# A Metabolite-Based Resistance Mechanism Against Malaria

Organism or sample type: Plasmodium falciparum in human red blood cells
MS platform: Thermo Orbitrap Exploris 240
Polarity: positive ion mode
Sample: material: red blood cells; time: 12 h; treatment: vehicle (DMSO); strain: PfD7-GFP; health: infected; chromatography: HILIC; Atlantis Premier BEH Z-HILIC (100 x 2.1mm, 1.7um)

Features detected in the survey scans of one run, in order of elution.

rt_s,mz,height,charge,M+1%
308,447.2020,1.1e5,-,-
308,204.1329,7.4e4,-,-
308,85.0283,6.5e4,-,-
309,87.0996,4.9e5,-,-
309,204.1172,2.6e5,-,-
309,138.1155,1.7e5,-,-
309,785.2258,9.2e4,-,-
309,83.0305,7.9e4,-,-
309,341.0977,5.7e4,-,-
310,92.1100,4.5e5,-,-
310,745.2748,2.3e5,1,40
310,123.0551,2.0e5,-,-
310,769.2520,1.8e5,1,47
310,173.1281,1.0e5,-,-
310,307.0436,9.1e4,-,-
310,632.1698,6.1e4,1,45
310,146.9802,5.7e4,-,-
311,200.1279,5.1e5,-,-
311,76.0392,3.5e5,-,-
311,319.1157,1.3e5,-,-
311,275.0532,9.9e4,-,-
313,754.2870,1.7e5,-,-
313,269.0877,6.7e4,-,-
314,60.0443,3.9e5,-,-
314,620.1662,9.9e4,1,19
314,204.1334,6.0e4,-,-
315,204.1169,1.9e5,-,-
315,204.1310,1.0e5,-,-
316,209.0916,8.4e4,-,-
317,204.1177,1.4e5,-,-
317,243.2792,5.9e4,-,-
318,144.1016,1.6e5,-,-
318,701.1403,1.1e5,1,27
318,74.0599,6.4e4,-,-
319,76.0392,3.1e5,-,-
320,159.1489,9.8e4,-,-
320,202.1436,7.0e4,-,-
321,166.0860,3.9e5,-,-
322,195.1224,3.3e5,1,10
322,244.0813,5.7e4,-,-
